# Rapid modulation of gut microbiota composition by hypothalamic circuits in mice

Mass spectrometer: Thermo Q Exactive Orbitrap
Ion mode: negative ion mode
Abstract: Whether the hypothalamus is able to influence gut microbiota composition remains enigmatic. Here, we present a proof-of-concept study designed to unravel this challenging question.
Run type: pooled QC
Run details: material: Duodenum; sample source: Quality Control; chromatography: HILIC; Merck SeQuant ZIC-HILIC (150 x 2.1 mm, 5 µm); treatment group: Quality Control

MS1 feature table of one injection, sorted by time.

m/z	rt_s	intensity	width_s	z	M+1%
174.0420	1621	3.6e4	48	-	-
197.0676	1621	3.3e4	32	-	-
142.9974	1621	3.1e4	29	-	-
226.1203	1621	2.9e4	19	-	-
182.9811	1625	1.6e5	106	-	-
291.8991	1625	9.4e4	160	-	-
146.0293	1625	8.5e4	19	-	-
266.9249	1625	5.4e4	48	-	-
92.0351	1625	5.0e4	58	-	-
189.8707	1625	3.7e4	22	-	-
202.9299	1625	3.7e4	55	-	-
255.2331	1625	3.6e4	32	-	-
197.8086	1628	5.9e5	154	-	-
195.8116	1628	5.3e5	119	-	-
158.8478	1628	4.7e5	244	-	-
199.8057	1628	3.0e5	122	-	-
195.0519	1628	2.1e5	23	-	-
130.0886	1628	1.4e5	35	-	-
219.0150	1628	7.5e4	71	-	-
91.9909	1628	6.9e4	115	-	-
183.0050	1628	6.4e4	29	-	-
125.8742	1628	5.8e4	96	-	-
119.0363	1628	5.3e4	189	-	-
118.0242	1628	5.0e4	42	-	-
126.9063	1628	4.3e4	54	-	-
224.0417	1628	4.2e4	58	-	-
162.0571	1628	4.2e4	173	-	-
125.0258	1628	3.4e4	22	-	-
165.9072	1628	2.7e4	23	-	-
218.8768	1631	2.1e5	180	-	-
347.8611	1631	1.0e5	128	-	-
181.9482	1631	8.4e4	160	-	-
253.8268	1631	7.6e4	122	-	-
295.8202	1631	4.9e4	45	-	-
110.0261	1634	2.9e4	26	-	-
195.8772	1634	2.8e4	32	-	-
91.0276	1638	3.2e5	32	-	-
182.9981	1638	2.0e5	38	-	-
229.9375	1641	5.2e4	202	-	-
339.2006	1641	3.5e4	19	-	-
127.8713	1641	3.4e4	64	-	-
151.0624	1641	3.3e4	29	-	-
303.0835	1644	1.0e5	154	-	-
224.8276	1644	6.5e4	74	-	-
349.8581	1644	5.6e4	144	-	-
365.8321	1644	4.2e4	128	-	-
338.8134	1644	4.1e4	80	-	-
209.9198	1644	4.0e4	26	-	-
172.9424	1644	3.9e4	83	-	-
401.8990	1647	9.3e4	173	-	-
235.8645	1647	9.2e4	112	-	-
320.8421	1647	6.8e4	125	-	-
113.0257	1647	4.3e4	38	-	-
193.8549	1647	4.3e4	192	-	-
146.9610	1650	9.4e4	51	-	-
316.9103	1650	4.9e4	176	-	-
450.2864	1650	4.0e4	22	-	-
486.8757	1650	3.6e4	35	-	-
228.9851	1653	1.0e5	19	-	-
162.8330	1653	5.3e4	48	-	-
147.9713	1653	4.6e4	22	-	-
185.0576	1653	4.1e4	26	-	-
312.9290	1653	3.5e4	26	-	-
191.9296	1653	3.4e4	61	-	-
68.9958	1657	6.4e5	58	-	-
126.8823	1657	6.7e4	263	-	-
125.0369	1657	6.4e4	71	-	-
61.9752	1657	2.7e4	189	-	-
235.9539	1660	3.7e5	189	-	-
289.9021	1660	2.5e5	128	-	-
374.8801	1660	1.1e5	154	-	-
467.3013	1660	5.4e4	64	-	-
154.9294	1660	5.3e4	86	-	-
236.9537	1660	4.5e4	218	-	-
432.8391	1660	4.2e4	67	-	-
217.8779	1660	3.3e4	29	-	-
173.0473	1660	2.7e4	16	-	-
316.9213	1663	3.3e5	163	-	-
143.8662	1663	2.2e5	67	-	-
187.9425	1663	9.3e4	173	-	-
183.0051	1663	8.7e4	38	-	-
390.8540	1663	8.1e4	70	-	-
229.0097	1663	6.3e4	22	-	-
204.9325	1663	4.6e4	147	-	-
459.8573	1663	3.7e4	29	-	-
146.0372	1663	3.0e4	29	-	-
194.9245	1663	2.8e4	51	-	-
195.9066	1663	2.5e4	35	-	-
73.0297	1666	4.0e4	61	-	-
160.9165	1666	3.3e4	61	-	-
238.8932	1666	2.8e4	29	-	-
159.8463	1669	7.4e4	115	-	-
220.9273	1669	6.0e4	106	-	-
191.8632	1669	3.7e4	26	-	-
189.8706	1669	3.5e4	35	-	-
91.0016	1673	9.5e5	13	-	-
132.8691	1673	6.6e5	766	-	-
208.9351	1673	2.2e5	192	-	-
188.8586	1673	3.4e4	22	-	-
147.0059	1673	2.5e4	19	-	-
121.9454	1676	9.6e5	99	-	-
262.8830	1676	1.4e5	131	-	-
264.8800	1676	8.8e4	128	-	-
417.8730	1676	7.4e4	93	-	-
278.8571	1676	6.3e4	128	-	-
187.8719	1676	5.6e4	22	-	-
336.8160	1676	5.6e4	83	-	-
90.9859	1676	4.5e4	16	-	-
239.8588	1676	2.6e4	58	-	-
228.9826	1679	1.5e5	157	-	-
304.2367	1679	4.1e4	22	-	-
141.0319	1679	3.6e4	26	-	-
183.8494	1679	3.2e4	42	-	-
250.9202	1679	2.8e4	42	-	-
172.0988	1679	2.6e4	13	-	-
159.0320	1679	2.3e4	42	-	-
120.9024	1682	3.8e4	71	-	-
174.0417	1682	3.6e4	22	-	-
160.0625	1682	3.1e4	32	-	-
209.9349	1682	2.7e4	29	-	-
261.8129	1685	5.5e4	106	-	-
134.0509	1685	3.1e4	35	-	-
94.9725	1685	3.0e4	35	-	-
68.9958	1689	7.7e5	32	-	-
210.9321	1689	1.1e5	119	-	-
177.9140	1689	4.7e4	102	-	-
182.8976	1689	4.4e4	58	-	-
356.1716	1689	3.9e4	22	-	-
327.2332	1689	3.8e4	163	-	-
144.0466	1689	3.5e4	122	-	-
135.0214	1689	3.1e4	26	-	-
91.0277	1692	2.8e5	70	-	-
452.3018	1692	2.1e5	272	-	-
305.8761	1692	1.0e5	80	-	-
91.0149	1692	9.2e4	86	-	-
249.9220	1692	8.7e4	80	-	-
363.8346	1692	7.5e4	45	-	-
322.8390	1692	6.4e4	80	-	-
246.9273	1692	4.5e4	102	-	-
307.8731	1692	3.9e4	138	-	-
231.9438	1695	8.0e5	221	-	-
90.9803	1695	1.9e5	19	-	-
232.9320	1695	7.9e4	125	-	-
295.2279	1695	2.7e4	32	-	-
170.0469	1695	2.3e4	26	-	-
266.9322	1695	2.3e4	22	-	-
146.9730	1698	8.3e4	38	-	-
187.8719	1698	5.4e4	32	-	-
151.9999	1698	3.7e4	48	-	-
467.3013	1698	3.5e4	148	-	-
177.0420	1698	2.1e4	45	-	-
90.9861	1701	5.8e4	42	-	-
91.0234	1701	4.6e4	29	-	-
255.0095	1701	3.5e4	35	-	-
401.2910	1701	2.7e4	22	-	-
182.9828	1705	3.0e5	70	-	-
332.8951	1705	1.4e5	176	-	-
216.8815	1705	1.2e5	45	-	-
92.0106	1705	6.6e4	58	-	-
91.0212	1705	4.3e4	54	-	-
400.2790	1705	4.2e4	26	-	-
193.8160	1705	2.5e4	26	-	-
248.9219	1708	7.6e5	195	-	-
138.0209	1708	8.4e4	151	-	-
201.8026	1708	5.8e4	64	-	-
182.9225	1708	4.6e4	186	-	-
293.8228	1708	4.3e4	19	-	-
255.0290	1708	2.6e4	58	-	-
243.0097	1708	2.4e4	26	-	-
90.9821	1711	1.6e5	29	-	-
192.0344	1711	5.8e4	64	-	-
313.0984	1711	4.9e4	134	-	-
113.0257	1711	4.5e4	116	-	-
118.0240	1711	4.3e4	35	-	-
68.9958	1714	8.0e5	16	-	-
132.9931	1714	6.4e5	179	-	-
237.8614	1714	7.2e4	215	-	-
142.9828	1714	5.5e4	35	-	-
450.2857	1714	3.3e4	64	-	-
172.0989	1714	3.1e4	125	-	-
451.2695	1714	2.7e4	16	-	-
183.0573	1717	4.7e4	32	-	-
73.0296	1717	2.9e4	35	-	-
293.1762	1717	2.6e4	38	-	-
184.0737	1717	2.2e4	16	-	-
146.9612	1721	8.0e4	80	-	-
86.0001	1724	9.4e5	115	-	-
182.9777	1724	1.2e5	74	-	-
183.0048	1724	8.3e4	51	-	-
262.9373	1724	5.1e4	154	-	-
135.0210	1724	4.3e4	41	-	-
193.0364	1727	4.4e4	145	-	-
110.9864	1727	2.3e4	42	-	-
182.9233	1730	5.4e4	58	-	-
62.9853	1733	5.8e4	331	-	-
336.8157	1733	3.8e4	26	-	-
121.0419	1733	3.2e4	74	-	-
91.0283	1740	2.0e5	41	-	-
61.9864	1740	7.2e4	26	-	-
91.0186	1740	4.0e4	74	-	-
164.8404	1740	3.4e4	35	-	-
191.1084	1740	3.0e4	26	-	-
316.9115	1740	2.4e4	64	-	-
91.0015	1743	9.1e5	54	-	-
185.0938	1743	2.9e4	41	-	-
129.9375	1743	2.8e4	25	-	-
134.0505	1743	2.5e4	42	-	-
90.9804	1746	1.7e5	13	-	-
339.9275	1746	2.8e4	54	-	-
169.8352	1746	2.4e4	16	-	-
140.0365	1749	7.2e4	83	-	-
202.9298	1749	5.0e4	131	-	-
121.9525	1749	3.6e4	112	-	-
125.0257	1749	2.4e4	32	-	-
222.8962	1753	3.7e4	193	-	-
349.8580	1753	3.7e4	39	-	-
115.0413	1753	2.4e4	83	-	-
183.0052	1756	1.1e5	42	-	-
157.0128	1756	8.9e4	32	-	-
91.9908	1756	4.8e4	26	-	-
338.8132	1756	3.5e4	32	-	-
166.0267	1756	3.4e4	38	-	-
185.0572	1756	2.8e4	32	-	-
136.8928	1756	2.7e4	32	-	-
243.0623	1756	2.6e4	35	-	-
228.0110	1756	2.5e4	29	-	-
255.0876	1756	2.4e4	39	-	-
182.9816	1759	3.4e5	48	-	-
182.9813	1759	2.8e5	157	-	-
137.0004	1759	5.0e4	80	-	-
514.2837	1759	4.5e4	64	-	-
213.9114	1759	3.3e4	61	-	-
396.1467	1759	3.3e4	29	-	-
141.0318	1759	3.2e4	116	-	-
91.0207	1759	3.2e4	55	-	-
112.8972	1759	3.2e4	29	-	-
226.0651	1759	2.9e4	32	-	-
151.0160	1759	2.7e4	32	-	-
742.5407	1759	2.3e4	29	-	-
68.9958	1762	8.7e5	51	-	-
182.9981	1762	2.7e5	83	-	-
228.9028	1762	4.1e4	193	-	-
255.0292	1762	3.8e4	35	-	-
62.0013	1762	2.8e4	173	-	-
161.9147	1762	2.7e4	55	-	-
98.0255	1762	2.7e4	39	-	-
82.9723	1765	4.5e5	48	-	-
91.0280	1765	1.7e5	32	-	-
90.9818	1765	1.6e5	35	-	-
127.0526	1765	2.7e4	35	-	-
173.0939	1765	2.5e4	19	-	-
188.8892	1765	2.3e4	29	-	-
201.9841	1769	3.3e4	71	-	-
263.8910	1772	3.6e4	16	-	-
200.0323	1772	2.9e4	64	-	-
91.0268	1775	1.5e5	13	-	-
130.9312	1775	1.1e5	199	-	-
72.9933	1775	8.9e4	144	-	-
173.0575	1775	3.2e4	125	-	-
182.9704	1775	3.0e4	84	-	-
224.0417	1775	2.8e4	70	-	-
157.0518	1775	2.7e4	119	-	-
124.0415	1775	2.6e4	39	-	-
138.0209	1778	9.5e4	45	-	-
91.0224	1778	2.7e4	48	-	-
295.2278	1778	2.5e4	39	-	-
68.9958	1782	8.9e5	22	-	-
182.9975	1782	2.8e5	77	-	-
61.9865	1782	7.6e4	26	-	-
91.0145	1782	6.9e4	42	-	-
247.9884	1782	2.7e4	35	-	-
188.0571	1782	2.6e4	45	-	-
219.0148	1785	2.8e4	142	-	-
191.1083	1785	2.7e4	22	-	-
183.0201	1785	2.4e4	90	-	-
82.9724	1788	4.9e5	19	-	-
229.0131	1788	5.0e4	68	-	-
424.1776	1788	2.6e4	26	-	-
132.9930	1791	7.1e5	45	-	-
112.9827	1791	5.0e4	55	-	-
73.0296	1791	4.3e4	67	-	-
172.9588	1791	3.3e4	32	-	-
154.9293	1791	2.8e4	55	-	-
164.8403	1791	2.8e4	155	-	-
329.9224	1791	2.5e4	22	-	-
174.9787	1791	2.3e4	35	-	-
61.9753	1794	2.4e4	87	-	-
183.0052	1798	1.3e5	42	-	-
124.0086	1798	7.1e4	64	-	-
208.9858	1798	3.9e4	71	-	-
90.9860	1798	3.0e4	142	-	-
162.0571	1798	2.2e4	19	-	-
144.0466	1798	2.1e4	16	-	-
146.9731	1801	4.6e4	48	-	-
68.0142	1801	2.9e4	90	-	-
229.0848	1801	2.7e4	23	-	-
197.0438	1801	2.7e4	61	-	-
244.9857	1804	3.3e4	68	-	-
253.8350	1807	3.8e4	183	-	-
215.0331	1807	3.5e4	171	-	-
166.0268	1807	2.9e4	100	-	-
120.9291	1807	2.6e4	35	-	-
204.9325	1807	2.2e4	16	-	-
112.8973	1810	3.3e4	64	-	-
298.1562	1814	2.7e4	26	-	-
143.0361	1814	2.4e4	23	-	-
450.2863	1814	2.3e4	35	-	-
182.9229	1817	6.9e4	48	-	-
112.9829	1817	6.1e4	19	-	-
155.0110	1817	3.0e4	135	-	-
193.0876	1817	2.6e4	26	-	-
185.0937	1817	2.6e4	103	-	-
339.9273	1817	2.3e4	32	-	-
68.9958	1820	9.3e5	26	-	-
120.0216	1820	3.4e4	77	-	-
127.0527	1820	2.5e4	19	-	-
171.8328	1820	2.4e4	26	-	-
84.0288	1820	2.3e4	81	-	-
133.9967	1820	2.2e4	42	-	-
182.9979	1823	3.3e5	58	-	-
138.0321	1823	1.0e5	135	-	-
112.9911	1823	6.9e4	212	-	-
183.0574	1823	5.2e4	45	-	-
137.0004	1823	4.4e4	29	-	-
162.8435	1823	3.5e4	16	-	-
86.9973	1823	2.3e4	32	-	-
82.9724	1827	4.8e5	39	-	-
140.0114	1827	6.5e4	119	-	-
135.0213	1827	4.1e4	68	-	-
313.0985	1827	3.3e4	97	-	-
202.9298	1827	2.5e4	32	-	-
325.2388	1827	2.2e4	58	-	-
363.8347	1827	2.1e4	32	-	-
91.0014	1830	5.5e5	29	-	-
134.9770	1830	3.5e4	203	-	-
130.0885	1830	2.5e4	103	-	-
201.9977	1830	2.5e4	23	-	-
91.0278	1833	1.7e5	42	-	-
112.9386	1836	2.4e4	35	-	-
132.9930	1839	7.4e5	55	-	-
66.0097	1839	4.5e5	173	-	-
83.0255	1839	4.5e5	154	-	-
183.0052	1839	1.4e5	52	-	-
91.0285	1839	1.3e5	19	-	-
423.2750	1839	2.9e4	87	-	-
210.8433	1839	2.7e4	35	-	-
179.0574	1839	2.6e4	90	-	-
68.9958	1843	9.5e5	29	-	-
132.8691	1843	7.1e5	32	-	-
149.9893	1843	4.2e4	68	-	-
112.9923	1843	3.0e4	52	-	-
101.9819	1843	2.6e4	26	-	-
169.0154	1846	2.6e4	39	-	-
222.9030	1846	2.5e4	32	-	-
199.0381	1846	2.5e4	77	-	-
186.0426	1846	2.4e4	35	-	-
74.9403	1846	2.4e4	74	-	-
224.0417	1846	2.2e4	90	-	-
91.0208	1849	3.8e4	132	-	-
183.0419	1849	2.2e4	32	-	-
183.0051	1852	1.2e5	16	-	-
190.9293	1852	3.5e4	23	-	-
82.0302	1856	2.6e4	26	-	-
194.9897	1859	2.4e4	61	-	-
182.9974	1862	2.9e5	39	-	-
165.0314	1862	1.1e5	158	-	-
137.0004	1862	5.2e4	32	-	-
127.9405	1862	3.6e4	113	-	-
87.0035	1862	2.5e4	58	-	-
132.9876	1862	2.4e4	19	-	-
134.0506	1862	2.1e4	52	-	-
83.0255	1865	4.6e5	23	-	-
187.0623	1865	3.6e4	119	-	-
213.9115	1865	3.1e4	74	-	-
185.0573	1865	2.7e4	42	-	-
187.0264	1865	2.7e4	77	-	-
205.0275	1869	2.6e4	29	-	-
145.0162	1869	2.3e4	135	-	-
121.9526	1869	2.3e4	64	-	-
185.0232	1872	2.7e4	71	-	-
115.0413	1872	2.2e4	64	-	-
112.9828	1875	5.5e4	45	-	-
146.9611	1875	4.9e4	35	-	-
137.0117	1875	3.9e4	23	-	-
204.9740	1875	2.9e4	52	-	-
101.0255	1875	2.7e4	58	-	-
122.0372	1875	2.6e4	45	-	-
213.0002	1875	2.5e4	19	-	-
91.0016	1878	6.1e5	68	-	-
200.9321	1878	3.5e4	84	-	-
74.9403	1878	2.4e4	32	-	-
145.9248	1878	2.2e4	110	-	-
137.0004	1881	6.8e4	39	-	-
450.2860	1881	3.1e4	64	-	-
112.9385	1881	2.1e4	29	-	-
68.9958	1885	9.3e5	39	-	-
132.8691	1885	9.1e5	29	-	-
182.9760	1885	8.1e4	23	-	-
146.9731	1885	5.7e4	100	-	-
99.9268	1885	3.8e4	39	-	-
